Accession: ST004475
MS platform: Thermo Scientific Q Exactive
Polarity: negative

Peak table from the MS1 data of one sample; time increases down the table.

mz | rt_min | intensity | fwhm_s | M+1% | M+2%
152.035 | 5.71 | 4.3e4 | 9 | - | -
235.181 | 5.71 | 3.7e4 | 5 | - | -
79.957 | 5.71 | 3.6e4 | 6 | - | -
572.860 | 5.71 | 3.4e4 | 10 | - | -
297.243 | 5.71 | 3.3e4 | 8 | - | -
152.072 | 5.71 | 3.3e4 | 8 | - | -
219.087 | 5.71 | 3.3e4 | 7 | - | -
170.082 | 5.71 | 3.2e4 | 4 | - | -
138.020 | 5.72 | 2.1e5 | 10 | - | -
281.108 | 5.72 | 1.6e5 | 4 | - | -
215.051 | 5.72 | 1.3e5 | 8 | - | -
137.025 | 5.72 | 9.4e4 | 9 | - | -
114.020 | 5.72 | 5.5e4 | 9 | - | -
181.917 | 5.72 | 5.4e4 | 6 | - | -
71.014 | 5.72 | 5.2e4 | 9 | - | -
376.906 | 5.72 | 4.8e4 | 5 | - | -
122.061 | 5.72 | 4.7e4 | 7 | - | -
131.035 | 5.72 | 4.6e4 | 8 | - | -
94.030 | 5.72 | 4.4e4 | 7 | - | -
206.942 | 5.72 | 3.5e4 | 5 | - | -
186.104 | 5.73 | 1.5e5 | 9 | - | -
82.041 | 5.73 | 8.3e4 | 8 | - | -
136.040 | 5.73 | 5.0e4 | 8 | - | -
238.877 | 5.73 | 3.3e4 | 2 | - | -
251.071 | 5.74 | 2.1e5 | 14 | - | -
148.907 | 5.74 | 2.0e5 | 2 | - | -
218.006 | 5.74 | 1.6e5 | 12 | - | -
173.956 | 5.74 | 1.5e5 | 3 | - | -
219.002 | 5.74 | 1.3e5 | 5 | - | -
215.838 | 5.74 | 6.7e4 | 3 | - | -
278.929 | 5.74 | 4.7e4 | 5 | - | -
158.909 | 5.74 | 3.4e4 | 4 | - | -
160.949 | 5.74 | 3.4e4 | 2 | - | -
180.923 | 5.75 | 3.3e5 | 2 | - | -
171.958 | 5.75 | 3.3e5 | 4 | - | -
104.021 | 5.75 | 2.9e5 | 5 | - | -
162.940 | 5.75 | 2.6e5 | 3 | - | -
103.040 | 5.75 | 2.4e5 | 8 | - | -
155.874 | 5.75 | 2.3e5 | 2 | - | -
158.939 | 5.75 | 2.2e5 | 4 | - | -
116.935 | 5.75 | 1.9e5 | 6 | - | -
145.051 | 5.75 | 1.7e5 | 6 | - | -
174.992 | 5.75 | 1.6e5 | 6 | - | -
74.024 | 5.75 | 1.6e5 | 5 | - | -
165.038 | 5.75 | 1.6e5 | 4 | - | -
126.056 | 5.75 | 1.6e5 | 8 | - | -
116.929 | 5.75 | 1.3e5 | 3 | - | -
195.051 | 5.75 | 1.0e5 | 4 | - | -
95.025 | 5.75 | 9.2e4 | 9 | - | -
136.862 | 5.75 | 8.7e4 | 2 | - | -
128.035 | 5.75 | 8.6e4 | 10 | - | -
88.004 | 5.75 | 8.3e4 | 7 | - | -
116.035 | 5.75 | 8.0e4 | 9 | - | -
128.045 | 5.75 | 7.3e4 | 10 | - | -
164.042 | 5.75 | 7.0e4 | 3 | - | -
82.030 | 5.75 | 6.3e4 | 6 | - | -
158.910 | 5.75 | 5.8e4 | 4 | - | -
135.971 | 5.75 | 5.6e4 | 5 | - | -
87.020 | 5.75 | 5.1e4 | 7 | - | -
156.001 | 5.75 | 5.0e4 | 10 | - | -
172.958 | 5.75 | 4.7e4 | 4 | - | -
183.005 | 5.75 | 4.7e4 | 6 | - | -
236.879 | 5.75 | 4.5e4 | 4 | - | -
213.077 | 5.75 | 4.3e4 | 6 | - | -
173.082 | 5.75 | 4.2e4 | 7 | - | -
160.907 | 5.75 | 3.1e4 | 3 | - | -
119.976 | 5.76 | 1.7e5 | 5 | - | -
157.123 | 5.76 | 8.6e4 | 10 | - | -
72.009 | 5.76 | 6.7e4 | 8 | - | -
96.960 | 5.76 | 6.4e4 | 8 | - | -
166.014 | 5.76 | 5.0e4 | 6 | - | -
72.993 | 5.76 | 4.7e4 | 9 | - | -
173.045 | 5.76 | 3.1e4 | 3 | - | -
116.973 | 5.77 | 3.5e5 | 2 | - | -
94.981 | 5.77 | 2.4e5 | 8 | - | -
418.974 | 5.77 | 1.9e5 | 2 | - | -
157.087 | 5.77 | 1.7e5 | 14 | - | -
239.997 | 5.77 | 1.5e5 | 3 | - | -
363.203 | 5.77 | 1.3e5 | 3 | - | -
245.043 | 5.77 | 1.0e5 | 8 | - | -
180.038 | 5.77 | 5.7e4 | 3 | - | -
265.075 | 5.78 | 2.2e5 | 2 | - | -
360.990 | 5.78 | 2.1e5 | 2 | - | -
305.160 | 5.78 | 1.2e5 | 2 | - | -
122.024 | 5.78 | 1.1e5 | 10 | - | -
446.063 | 5.78 | 3.1e5 | 2 | - | -
381.009 | 5.78 | 3.1e5 | 3 | - | -
137.991 | 5.78 | 1.1e5 | 3 | - | -
171.027 | 5.78 | 9.5e4 | 2 | - | -
813.014 | 5.79 | 3.2e5 | 3 | - | -
386.787 | 5.79 | 3.1e5 | 2 | - | -
904.008 | 5.79 | 2.2e5 | 4 | - | -
553.011 | 5.79 | 2.2e5 | 3 | - | -
591.025 | 5.79 | 2.1e5 | 3 | - | -
895.017 | 5.79 | 1.8e5 | 2 | - | -
468.709 | 5.79 | 1.5e5 | 2 | - | -
264.016 | 5.79 | 1.4e5 | 4 | - | -
97.027 | 5.79 | 1.3e5 | 4 | - | -
140.749 | 5.79 | 9.8e4 | 4 | - | -
604.014 | 5.80 | 3.3e5 | 3 | - | -
210.000 | 5.80 | 3.0e5 | 6 | - | -
124.002 | 5.80 | 2.9e5 | 9 | - | -
82.003 | 5.80 | 2.3e5 | 3 | - | -
846.029 | 5.80 | 1.5e5 | 5 | - | -
141.285 | 5.80 | 1.2e5 | 13 | - | -
139.748 | 5.80 | 8.4e4 | 5 | - | -
362.982 | 5.81 | 3.2e5 | 10 | - | -
140.009 | 5.81 | 1.8e5 | 6 | - | -
155.032 | 5.81 | 1.8e5 | 4 | - | -
768.522 | 5.82 | 3.4e5 | 9 | - | -
203.032 | 5.82 | 3.3e5 | 9 | - | -
537.016 | 5.82 | 3.2e5 | 4 | - | -
225.027 | 5.82 | 3.2e5 | 14 | - | -
551.443 | 5.82 | 3.1e5 | 4 | - | -
280.979 | 5.82 | 3.1e5 | 11 | - | -
619.020 | 5.82 | 2.7e5 | 7 | - | -
675.039 | 5.82 | 2.3e5 | 2 | - | -
364.979 | 5.82 | 2.1e5 | 2 | - | -
822.005 | 5.82 | 2.1e5 | 3 | - | -
197.043 | 5.82 | 1.6e5 | 4 | - | -
140.008 | 5.82 | 1.4e5 | 6 | - | -
142.303 | 5.82 | 9.7e4 | 6 | - | -
610.069 | 5.82 | 7.2e4 | 4 | - | -
969.032 | 5.82 | 6.6e4 | 3 | - | -
932.025 | 5.83 | 3.6e5 | 8 | - | -
632.526 | 5.83 | 2.7e5 | 6 | - | -
891.526 | 5.83 | 2.6e5 | 15 | - | -
850.525 | 5.83 | 2.4e5 | 4 | - | -
701.022 | 5.83 | 1.6e5 | 4 | - | -
374.006 | 5.83 | 1.4e5 | 5 | - | -
897.499 | 5.84 | 3.0e5 | 15 | - | -
633.538 | 5.84 | 2.2e5 | 4 | - | -
691.187 | 5.84 | 2.0e5 | 10 | - | -
140.986 | 5.84 | 1.8e5 | 11 | - | -
85.595 | 5.84 | 7.7e4 | 8 | - | -
510.025 | 5.85 | 8.7e4 | 15 | - | -
141.178 | 5.86 | 2.6e5 | 3 | - | -
714.427 | 5.86 | 1.5e5 | 5 | - | -
282.976 | 5.87 | 9.6e4 | 7 | - | -
305.100 | 5.87 | 8.0e4 | 7 | - | -
577.549 | 5.87 | 7.7e4 | 12 | - | -
810.024 | 5.88 | 1.7e5 | 4 | - | -
444.985 | 5.89 | 2.5e5 | 2 | - | -
633.548 | 5.89 | 1.7e5 | 5 | - | -
526.987 | 5.89 | 1.7e5 | 4 | - | -
604.516 | 5.89 | 9.8e4 | 8 | - | -
608.991 | 5.89 | 7.8e4 | 6 | - | -
472.037 | 5.90 | 3.6e5 | 8 | - | -
551.448 | 5.90 | 3.3e5 | 8 | - | -
198.975 | 5.90 | 2.3e5 | 4 | - | -
932.527 | 5.90 | 1.8e5 | 2 | - | -
715.655 | 5.90 | 8.2e4 | 4 | - | -
386.941 | 5.90 | 6.6e4 | 8 | - | -
973.026 | 5.91 | 2.4e5 | 11 | 64 | -
304.963 | 5.91 | 1.5e5 | 8 | - | -
800.050 | 5.92 | 1.6e5 | 7 | - | -
986.011 | 5.92 | 1.5e5 | 10 | - | -
632.520 | 5.92 | 7.0e4 | 4 | - | -
128.005 | 5.92 | 1.7e5 | 7 | - | -
635.015 | 5.92 | 1.5e5 | 6 | - | -
550.613 | 5.93 | 1.6e5 | 4 | - | -
125.993 | 5.93 | 1.4e5 | 5 | - | -
468.699 | 5.94 | 2.8e5 | 5 | - | -
140.856 | 5.94 | 2.7e5 | 3 | - | -
141.045 | 5.94 | 1.9e5 | 4 | - | -
141.052 | 5.94 | 1.8e5 | 8 | - | -
140.982 | 5.94 | 1.8e5 | 9 | - | -
157.012 | 5.94 | 1.2e5 | 12 | - | -
528.066 | 5.96 | 2.9e5 | 15 | - | -
610.069 | 5.96 | 2.7e5 | 3 | - | -
850.524 | 5.96 | 2.5e5 | 4 | - | -
444.985 | 5.96 | 1.4e5 | 2 | - | -
103.040 | 5.96 | 1.3e5 | 6 | - | -
140.799 | 5.96 | 6.5e4 | 3 | - | -
140.974 | 5.96 | 6.3e4 | 6 | - | -
346.019 | 5.97 | 2.7e5 | 12 | - | -
645.517 | 5.97 | 2.0e5 | 10 | - | -
728.021 | 5.97 | 1.2e5 | 6 | - | -
140.009 | 5.97 | 1.2e5 | 6 | - | -
171.027 | 5.98 | 1.2e5 | 6 | - | -
627.018 | 5.98 | 9.9e4 | 11 | - | -
292.011 | 5.98 | 5.6e4 | 7 | - | -
141.178 | 5.99 | 2.2e5 | 5 | - | -
82.003 | 5.99 | 2.2e5 | 4 | - | -
140.856 | 5.99 | 2.0e5 | 7 | - | -
739.501 | 5.99 | 1.3e5 | 7 | 131 | -
692.073 | 5.99 | 1.3e5 | 8 | - | -
224.131 | 5.99 | 9.9e4 | 11 | - | -
698.499 | 5.99 | 6.7e4 | 6 | - | -
374.006 | 5.99 | 6.2e4 | 5 | - | -
591.024 | 6.00 | 2.4e5 | 12 | - | -
553.011 | 6.00 | 2.2e5 | 11 | - | -
141.053 | 6.00 | 1.6e5 | 7 | - | -
944.005 | 6.00 | 1.6e5 | 3 | - | -
141.058 | 6.00 | 1.2e5 | 4 | - | -
381.009 | 6.01 | 3.2e5 | 14 | - | -
105.989 | 6.01 | 3.2e5 | 2 | - | -
140.986 | 6.01 | 1.8e5 | 6 | - | -
545.015 | 6.01 | 1.8e5 | 11 | - | -
104.021 | 6.01 | 1.3e5 | 3 | - | -
